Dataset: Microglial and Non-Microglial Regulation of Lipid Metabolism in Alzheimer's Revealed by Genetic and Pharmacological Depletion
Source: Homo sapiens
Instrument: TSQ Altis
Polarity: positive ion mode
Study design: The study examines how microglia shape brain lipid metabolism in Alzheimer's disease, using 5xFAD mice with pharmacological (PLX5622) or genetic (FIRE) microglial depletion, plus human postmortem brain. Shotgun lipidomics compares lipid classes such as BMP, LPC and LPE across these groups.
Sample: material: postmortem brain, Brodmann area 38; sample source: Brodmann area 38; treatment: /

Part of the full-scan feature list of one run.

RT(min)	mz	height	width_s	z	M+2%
0.52	296.0	3.4e5	6	-	-
0.52	488.3	2.0e5	3	-	-
0.52	489.2	1.8e5	4	1	-
0.52	568.2	1.6e5	23	-	-
0.52	504.0	1.0e5	10	-	-
0.52	374.1	9.6e4	3	-	-
0.52	551.7	9.2e4	5	-	-
0.52	416.7	4.7e4	10	-	-
0.53	496.3	1.0e6	3	-	-
0.53	338.1	7.9e5	3	-	-
0.53	339.1	5.6e5	3	-	-
0.53	375.2	4.7e5	3	-	-
0.53	428.2	4.6e5	3	-	-
0.53	270.2	4.4e5	3	-	-
0.53	427.3	3.7e5	3	-	-
0.53	446.2	3.2e5	4	-	-
0.53	558.3	3.0e5	3	-	-
0.53	302.1	3.0e5	5	-	-
0.53	443.2	2.6e5	3	-	-
0.53	468.2	1.4e5	3	-	-
0.53	542.8	9.9e4	5	-	-
0.53	495.6	9.7e4	5	-	-
0.53	582.8	4.9e4	9	-	-
0.53	487.8	3.8e4	7	-	-
0.53	434.9	3.6e4	4	-	-
0.55	510.3	5.8e5	3	-	-
0.55	542.3	4.6e5	4	-	-
0.55	303.1	4.6e5	3	-	-
0.55	226.1	4.1e5	3	-	-
0.55	450.3	4.1e5	3	-	-
0.55	380.2	3.7e5	3	-	-
0.55	501.3	3.7e5	3	-	-
0.55	202.0	3.7e5	3	-	-
0.55	381.1	3.4e5	3	-	-
0.55	320.1	3.4e5	3	-	-
0.55	290.2	2.0e5	5	-	-
0.55	409.2	1.9e5	3	-	-
0.55	412.1	1.6e5	6	-	-
0.55	536.8	7.4e4	6	-	-
0.55	432.7	5.4e4	8	-	-
0.56	385.2	9.0e5	3	1	-
0.56	258.1	5.9e5	5	-	-
0.56	361.1	4.5e5	3	-	-
0.56	471.3	4.2e5	5	-	-
0.56	216.0	4.1e5	3	-	-
0.56	511.3	3.7e5	3	-	-
0.56	554.2	3.2e5	3	-	-
0.56	473.1	3.2e5	3	-	-
0.56	470.3	3.0e5	4	-	-
0.56	453.3	2.6e5	4	1	-
0.56	512.2	2.6e5	3	-	-
0.56	432.3	1.7e5	6	-	-
0.56	590.9	1.2e5	8	-	-
0.56	589.6	1.2e5	9	-	-
0.56	324.2	1.2e5	3	-	-
0.56	569.9	7.3e4	14	-	-
0.56	476.9	7.2e4	10	-	-
0.57	455.2	1.1e6	3	1	-
0.57	301.1	8.2e5	3	-	-
0.57	267.1	6.9e5	3	-	-
0.57	329.1	6.6e5	3	1	-
0.57	391.2	3.8e5	3	1	-
0.57	414.2	3.7e5	3	-	-
0.57	357.2	3.1e5	3	1	-
0.57	431.1	2.2e5	4	-	-
0.57	518.3	2.0e5	8	-	-
0.57	532.1	1.9e5	7	-	-
0.57	553.3	1.7e5	6	-	-
0.57	491.1	1.1e5	8	-	-
0.57	208.0	9.2e4	3	-	-
0.57	466.6	3.8e4	4	-	-
0.57	368.4	2.7e4	13	-	-
0.59	281.1	9.2e5	3	-	-
0.59	418.2	6.7e5	3	1	-
0.59	307.1	5.9e5	4	-	-
0.59	443.2	5.6e5	4	1	-
0.59	538.3	5.5e5	5	-	-
0.59	338.1	5.0e5	3	-	-
0.59	313.1	4.9e5	3	-	-
0.59	576.3	4.4e5	4	-	-
0.59	306.2	4.0e5	3	-	-
0.59	225.0	3.9e5	5	-	-
0.59	417.3	3.3e5	4	-	-
0.59	383.1	2.4e5	3	-	-
0.59	382.2	1.6e5	5	-	-
0.59	564.6	1.4e5	11	-	-
0.59	452.3	1.2e5	5	-	-
0.59	462.0	6.4e4	6	-	-
0.60	295.1	8.4e5	3	-	-
0.60	437.2	7.0e5	3	1	-
0.60	425.2	6.0e5	4	1	-
0.60	592.3	3.4e5	4	-	-
0.60	294.2	3.0e5	3	-	-
0.60	472.2	2.2e5	3	-	-
0.60	395.2	2.1e5	3	-	-
0.60	394.3	1.8e5	3	-	-
0.60	458.3	1.6e5	3	1	-
0.60	583.7	5.6e4	4	-	-
0.60	462.4	4.6e4	9	-	-
0.60	431.7	2.9e4	11	-	-
0.61	361.1	1.1e6	3	1	-
0.61	277.1	8.5e5	3	-	-
0.61	343.1	4.4e5	3	-	-
0.61	446.2	3.7e5	4	1	-
0.61	291.2	3.6e5	3	1	-
0.61	341.1	3.1e5	3	-	-
0.61	505.3	2.6e5	5	-	-
0.61	528.3	2.5e5	3	-	-
0.61	476.3	2.4e5	4	1	-
0.61	314.1	2.2e5	3	-	-
0.61	495.2	2.2e5	4	-	-
0.61	360.2	1.9e5	3	-	-
0.61	202.1	1.7e5	3	-	-
0.61	276.1	1.6e5	3	-	-
0.61	498.7	6.2e4	4	-	-
0.63	401.2	7.9e5	5	1	16
0.63	298.2	5.5e5	3	-	-
0.63	488.3	4.2e5	3	-	-
0.63	299.1	3.8e5	3	-	-
0.63	253.2	3.8e5	3	1	-
0.63	515.2	3.1e5	3	-	-
0.63	272.2	2.7e5	4	-	-
0.63	489.2	2.5e5	3	-	-
0.63	457.2	2.4e5	6	-	-
0.63	577.3	2.3e5	3	-	-
0.63	293.1	2.3e5	3	-	-
0.63	433.2	2.1e5	3	-	-
0.63	534.3	1.4e5	8	-	-
0.63	224.0	1.4e5	3	-	-
0.63	354.1	1.3e5	5	-	-
0.63	434.2	1.1e5	3	-	-
0.63	589.0	1.0e5	14	-	-
0.63	238.1	9.6e4	3	-	-
0.63	558.8	4.3e4	4	-	-
0.64	379.2	1.0e6	3	1	-
0.64	348.2	6.0e5	3	-	-
0.64	303.1	5.9e5	3	-	-
0.64	255.1	5.9e5	3	-	-
0.64	256.1	2.7e5	3	-	-
0.64	486.2	2.6e5	3	-	-
0.64	428.3	2.2e5	3	-	-
0.64	435.3	1.8e5	5	-	-
0.64	587.4	1.8e5	5	-	-
0.64	487.2	1.6e5	3	-	-
0.64	575.5	1.5e5	7	-	-
0.64	424.2	1.4e5	3	-	-
0.64	554.9	1.2e5	7	-	-
0.64	222.0	1.0e5	3	-	-
0.64	316.4	2.9e4	10	-	-
0.65	337.0	3.7e6	3	1	-
0.65	284.1	7.9e5	3	-	-
0.65	436.2	4.5e5	3	-	-
0.65	372.2	3.2e5	3	-	-
0.65	502.2	3.1e5	3	-	-
0.65	336.3	2.7e5	3	-	-
0.65	437.2	2.4e5	3	-	-
0.65	501.3	2.2e5	3	-	-
0.65	449.1	2.2e5	3	-	-
0.65	448.3	2.0e5	4	-	-
0.65	585.3	1.7e5	10	1	-
0.65	536.3	1.4e5	11	-	-
0.65	398.2	1.3e5	4	-	-
0.65	514.3	1.3e5	5	-	-
0.65	435.6	9.2e4	4	-	-
0.65	248.1	8.5e4	9	-	-
0.65	316.1	7.9e4	4	-	-
0.65	454.9	7.7e4	6	-	-
0.67	560.3	6.6e5	4	-	-
0.67	211.0	6.1e5	3	-	-
0.67	307.1	6.0e5	3	1	-
0.67	344.1	5.2e5	2	-	-
0.67	439.2	4.3e5	2	1	-
0.67	385.2	3.9e5	3	1	-
0.67	438.2	3.8e5	3	-	-
0.67	507.3	3.3e5	3	1	-
0.67	478.2	2.8e5	3	-	-
0.67	584.2	2.6e5	3	-	-
0.67	389.1	2.3e5	3	-	-
0.67	345.1	2.0e5	4	1	-
0.67	203.1	1.9e5	5	-	-
0.67	506.7	7.9e4	14	-	-
0.68	393.2	8.4e5	3	-	-
0.68	235.1	7.8e5	5	1	-
0.68	343.2	4.0e5	3	-	-
0.68	377.2	3.7e5	3	1	-
0.68	499.3	3.3e5	3	-	-
0.68	404.2	1.9e5	3	-	-
0.68	465.2	1.8e5	3	-	-
0.68	310.1	1.2e5	3	-	-
0.68	419.2	1.1e5	3	-	-
0.69	332.2	6.6e5	3	-	-
0.69	455.3	4.7e5	4	1	-
0.69	423.2	3.9e5	3	-	-
0.69	355.1	3.3e5	3	-	-
0.69	402.3	3.3e5	3	-	-
0.69	596.3	3.1e5	7	-	-
0.69	504.2	2.9e5	6	-	-
0.69	218.0	2.2e5	7	-	-
0.69	469.2	2.0e5	3	-	-
0.69	331.2	1.8e5	3	-	-
